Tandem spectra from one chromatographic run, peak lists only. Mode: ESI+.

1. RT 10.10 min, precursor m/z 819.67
strong (>30%): 787.407 801.461
medium (5-30%): 659.443 687.407 691.567 731.557 743.514 745.502 755.487 757.498 759.506 760.397 775.472 776.427 783.510 788.424 789.476 802.571
weak (<5%): 559.371 605.623 645.479 673.490 689.507 701.261 713.445 717.580 744.687 746.475 747.445 758.589 761.461 769.499 773.446 774.647 784.543 791.579

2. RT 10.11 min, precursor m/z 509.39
strong (>30%): 465.260 477.295 491.311
medium (5-30%): 381.318 405.375 421.299 433.322 435.300 445.358 447.319 449.310 463.317 473.376 492.302
weak (<5%): 321.284 337.200 347.177 349.139 363.378 365.274 367.255 375.212 377.303 391.356 395.310 407.286 409.315 417.232 419.359 423.307 431.289 451.333 459.216 478.252 479.379 481.324

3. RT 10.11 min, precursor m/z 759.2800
strong (>30%): 726.378 727.415 740.434 741.527
medium (5-30%): 613.473 630.497 631.509 641.510 671.423 683.508 684.472 685.456 695.463 696.594 697.458 698.466 699.444 709.455 713.576 714.510 715.457 722.474 723.516 729.546
weak (<5%): 626.682 627.570 643.374 655.509 657.323 667.454 670.502 694.584 701.524 708.369 731.484 742.620

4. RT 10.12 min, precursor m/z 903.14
strong (>30%): 870.542 871.538 884.550 885.603
medium (5-30%): 697.284 741.491 757.619 770.625 774.063 774.705 775.675 785.444 813.513 826.575 827.588 828.539 829.543 840.600 841.462 842.545 843.562 852.579 858.539 859.649 866.570 867.695
weak (<5%): 685.494 743.466 753.508 772.820 801.557 817.594 839.438 857.577 873.752 886.475

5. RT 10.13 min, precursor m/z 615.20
strong (>30%): 571.431 582.459 583.388 596.557 597.534
medium (5-30%): 363.298 441.255 471.191 487.274 497.319 501.261 510.464 511.487 516.667 527.448 539.192 541.278 550.948 552.110 553.407 554.358 555.350 565.457 569.495 570.401 578.017 579.252 584.465 585.422 587.540
weak (<5%): 399.271 469.464 484.453 505.445 564.542 605.845

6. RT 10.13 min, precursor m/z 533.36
strong (>30%): 489.291 501.306 515.245
medium (5-30%): 401.395 405.391 429.315 443.382 445.426 457.353 459.369 471.329 473.302 483.236 497.403 500.700 502.348 503.309
weak (<5%): 343.292 357.344 373.240 375.354 385.384 387.448 389.197 397.159 413.330 415.352 417.363 427.205 431.460 433.348 461.407 475.415 487.100 505.383 516.216

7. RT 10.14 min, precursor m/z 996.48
strong (>30%): 963.561 964.510 977.637 978.580
medium (5-30%): 864.564 867.147 867.753 868.571 879.480 893.671 894.542 907.512 908.570 920.766 921.649 922.621 931.650 933.866 934.776 935.701 936.661 937.695 945.563 951.640 952.682 957.743 959.534 960.555 965.600 968.668 979.626
weak (<5%): 831.529 863.566 932.863 949.737 966.785

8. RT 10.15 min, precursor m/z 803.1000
strong (>30%): 759.542 770.412 771.443 784.489 785.498
medium (5-30%): 589.460 629.544 656.431 671.495 673.357 674.448 675.585 699.499 700.446 714.571 715.546 727.557 728.651 729.560 738.412 740.636 741.592 742.521 743.435 752.470 753.553 757.591 758.460 766.579 767.488 773.572 774.595
weak (<5%): 657.500 697.311 721.500 726.419

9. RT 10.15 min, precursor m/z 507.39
strong (>30%): 463.251 475.267 489.330
medium (5-30%): 379.351 403.367 417.287 419.278 431.304 432.874 433.488 445.293 447.329 461.313 471.333 477.379 479.306 490.367
weak (<5%): 333.162 335.077 345.070 347.288 361.382 363.383 375.345 387.337 391.246 401.272 405.358 415.320 421.386 429.410 435.349 443.407 449.438 457.359 476.296

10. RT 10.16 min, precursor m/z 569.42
strong (>30%): 509.306 525.366 537.346 551.401
medium (5-30%): 437.255 441.337 453.436 465.367 467.175 481.312 493.457 495.409 507.370 511.402 519.383 523.430 533.242 538.398 539.413 550.716 552.330
weak (<5%): 363.246 393.012 395.434 423.476 433.308 436.430 449.242 451.313 463.377 477.323 479.444 494.745 505.353 510.337 541.204

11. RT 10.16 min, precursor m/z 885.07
strong (>30%): 852.475 853.466 866.567 867.542
medium (5-30%): 681.250 695.550 723.703 738.926 739.656 753.572 756.561 757.538 796.574 807.446 809.663 810.624 811.449 820.676 821.769 822.714 823.638 824.501 825.460 834.433 839.700 840.615 841.534 847.715 848.698 849.567 855.573
weak (<5%): 755.475 769.470 808.516 813.577 826.556

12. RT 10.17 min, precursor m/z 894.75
strong (>30%): 862.485 863.464 876.555 877.549
medium (5-30%): 705.419 763.497 766.571 767.652 805.555 806.541 807.441 818.421 819.425 820.509 821.609 830.689 832.627 833.912 834.646 835.525 844.605 850.547 851.546 858.366 864.596 866.711
weak (<5%): 662.590 733.384 736.568 760.348 762.538 764.473 765.540 790.191 791.484 859.422

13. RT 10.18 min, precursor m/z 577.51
strong (>30%): 533.368 545.349 559.383
medium (5-30%): 405.277 449.465 473.298 475.255 489.355 501.473 503.410 515.385 517.412 527.350 541.316 546.349 547.458 560.317
weak (<5%): 345.172 415.438 419.450 431.332 445.437 447.378 459.459 463.409 471.347 477.293 487.349 490.395 513.396 516.631 518.413 519.406 531.401 532.435 549.424

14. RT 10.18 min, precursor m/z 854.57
strong (>30%): 810.523 822.416 836.561
medium (5-30%): 598.519 664.319 708.511 722.529 726.597 736.654 752.501 764.432 778.480 780.439 790.413 791.943 792.615 794.446 795.400 809.905 811.491 818.491 819.412 823.552 827.453 835.916 837.465
weak (<5%): 487.216 505.427 581.829 609.518 668.451 692.560 710.332 748.703 793.621 839.262

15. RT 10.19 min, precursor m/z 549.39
strong (>30%): 505.316 517.312 531.370
medium (5-30%): 389.300 417.273 421.308 433.315 445.329 447.401 461.320 473.402 475.296 487.340 489.313 499.410 503.344 513.210 516.479 518.433 519.508 521.392 530.594 532.421
weak (<5%): 374.881 377.321 391.183 429.302 431.288 435.357 459.333 463.344 476.242 488.360 490.358 491.420 506.361

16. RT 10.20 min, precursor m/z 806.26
strong (>30%): 761.486 773.477 774.483 787.566 788.566
medium (5-30%): 601.389 619.432 621.045 645.531 659.498 673.404 677.570 678.497 689.601 701.523 703.536 715.858 717.361 729.468 730.408 731.497 732.560 742.531 743.576 744.466 745.402 746.445 747.417 755.668 762.496 769.647 770.463 775.521 776.694 777.633
weak (<5%): 675.470

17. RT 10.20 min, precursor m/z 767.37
strong (>30%): 734.487 735.448 748.658 749.496
medium (5-30%): 621.462 639.610 663.360 665.414 679.546 691.364 693.470 703.503 704.676 705.502 706.529 707.491 722.546 723.566 729.413 730.585 731.500 736.464
weak (<5%): 577.561 605.365 607.478 634.466 635.395 649.446 690.448 708.559 716.327 717.514 721.574 737.571 739.416 750.520

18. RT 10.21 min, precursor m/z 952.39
strong (>30%): 907.543 919.542 920.561 933.638 934.638
medium (5-30%): 819.439 820.584 823.526 824.595 863.548 864.620 875.538 876.639 877.624 878.526 887.770 889.630 890.847 891.667 892.595 901.519 908.486 915.684 916.715 921.715
weak (<5%): 720.488 791.532 806.631 861.476 865.632 888.585 893.535 902.534 913.562 923.799 935.585

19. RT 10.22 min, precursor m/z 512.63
strong (>30%): 452.351 480.202 481.246 494.309
medium (5-30%): 321.288 365.287 384.285 395.314 410.259 423.274 424.274 425.399 438.363 439.401 450.366 453.344 462.124 466.207 468.310 469.347 476.356 482.303 495.299
weak (<5%): 312.104 338.195 367.162 381.259 392.369 409.300 436.399 448.322 451.330 467.260 470.435 477.239 484.325

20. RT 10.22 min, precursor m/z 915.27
strong (>30%): 882.569 883.526 896.556 897.588
medium (5-30%): 499.277 725.661 753.637 785.475 786.573 787.538 797.511 810.635 813.646 826.552 827.468 838.583 839.653 840.636 841.607 850.366 851.757 852.522 853.510 854.518 855.559 857.605 864.471 865.662 870.544 871.507 878.602 879.666 884.480 885.698 898.555
weak (<5%): 707.255

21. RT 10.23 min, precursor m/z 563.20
strong (>30%): 530.373 531.343 544.404 545.332
medium (5-30%): 459.322 461.473 475.498 487.402 488.382 489.436 501.414 502.498 503.348 505.441 513.399 517.326 518.479 519.383 527.409 533.461 535.335
weak (<5%): 405.339 431.355 433.388 435.444 447.449 460.422 469.353 473.455 474.706 477.338 500.372 512.407 516.444 526.493 532.174

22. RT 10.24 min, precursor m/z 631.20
strong (>30%): 587.424 598.340 599.375 612.445 613.407
medium (5-30%): 503.392 529.488 543.409 555.477 556.619 557.413 567.477 569.464 570.510 571.367 581.490 586.352 594.430 595.445 601.403
weak (<5%): 459.457 473.308 487.392 527.373 541.289 551.468 553.072 554.521 566.279 568.518 580.590 585.368 593.455 600.449 603.398 614.443

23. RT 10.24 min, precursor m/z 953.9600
strong (>30%): 909.556 921.508 922.502 935.524
medium (5-30%): 825.562 877.627 879.393 880.569 889.491 891.721 892.626 893.512 894.478 903.559 910.606 917.578 923.699 936.625
weak (<5%): 667.362 705.556 749.613 779.535 791.547 793.537 807.811 822.617 826.743 837.665 839.798 847.586 849.080 863.551 865.629 918.551 924.854 925.656

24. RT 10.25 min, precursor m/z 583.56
strong (>30%): 523.366 539.247 551.308 565.363
medium (5-30%): 393.313 437.246 451.312 455.406 465.345 470.454 479.485 481.357 495.343 496.389 507.418 509.250 521.429 522.575 524.367 537.455 540.363 547.335 552.289 566.370
weak (<5%): 407.400 423.426 425.371 463.256 469.468 477.348 510.474 519.480 525.444 533.220 548.367 553.337

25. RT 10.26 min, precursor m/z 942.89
strong (>30%): 898.653 910.511 911.585 924.578 925.560
medium (5-30%): 661.278 706.827 730.836 752.505 770.157 797.731 811.689 814.347 815.446 825.631 834.591 852.505 854.816 866.324 867.611 868.571 869.721 879.548 880.589 881.538 882.590 883.493 892.652 899.698 905.790 906.634 907.731 912.771 914.701 915.704
weak (<5%): 604.515

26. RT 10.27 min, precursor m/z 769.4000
strong (>30%): 709.544 736.665 737.503 750.697 751.541
medium (5-30%): 539.602 565.469 581.305 607.538 623.617 637.421 641.389 653.573 663.509 665.574 667.578 681.581 693.561 694.796 695.561 707.438 708.472 718.642 719.585 724.741 725.541 732.432 733.513 738.573 739.495 741.568
weak (<5%): 609.427 619.538 651.471 711.382 723.572

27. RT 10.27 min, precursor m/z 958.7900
strong (>30%): 926.607 927.587 940.571
medium (5-30%): 796.414 813.600 830.666 831.551 841.468 856.780 884.641 885.532 894.559 896.546 898.371 899.638 908.654 912.622 914.596 915.537 920.626 922.538 925.959 928.583 929.675 941.535
weak (<5%): 768.540 769.459 801.528 855.861 878.481 883.637 913.945 923.484 930.599 931.667 942.439

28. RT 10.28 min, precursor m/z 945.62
strong (>30%): 901.587 912.858 913.565 927.013 927.651
medium (5-30%): 675.293 705.243 771.216 773.813 785.480 787.663 813.545 817.580 825.556 827.719 843.033 863.466 865.662 869.534 871.313 872.350 881.781 883.452 885.693 886.889 887.724 895.498 899.512 900.846 902.584 908.945 909.601 914.533 915.768 928.494 945.616

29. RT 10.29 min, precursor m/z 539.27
strong (>30%): 479.384 495.398 507.313 521.345
medium (5-30%): 393.439 411.306 421.236 423.351 435.400 437.279 451.314 463.347 464.470 465.394 475.222 477.452 478.492 481.369 503.465 506.488 509.472 520.410 522.559
weak (<5%): 337.318 365.396 367.292 381.450 405.318 425.360 433.282 439.413 447.355 449.728 489.387 508.281 511.486

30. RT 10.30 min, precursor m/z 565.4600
strong (>30%): 521.331 533.309 547.319
medium (5-30%): 421.390 433.307 437.285 461.388 475.400 477.361 489.319 491.345 503.358 505.317 519.378 529.299 534.281 535.372 537.438 548.285
weak (<5%): 349.260 363.337 377.182 391.302 403.444 405.324 417.401 419.281 435.340 447.362 459.448 463.294 465.377 490.694 501.389 507.259 515.383

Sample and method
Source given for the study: uncultured eukaryote
Mass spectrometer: LTQ XL
Preparation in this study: Seawater dissolved organic matter extracted on PPL resin, eluted with methanol; LTQ XL mass spectrometry.
Study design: Solid-phase extracts of marine dissolved organic matter from seawater collected at a pier were analysed by mass spectrometry. The runs are test injections of the extracts plus a methanol blank, with no experimental comparison.
Setting: pier seawater
Method: LTQ XL
Extract: PPL resin solid-phase extraction, methanol eluate
Material: marine dissolved organic matter from seawater
Project: SIO Pierwater Marine DOM extract by PPL Resin
Keywords: Marine DOM
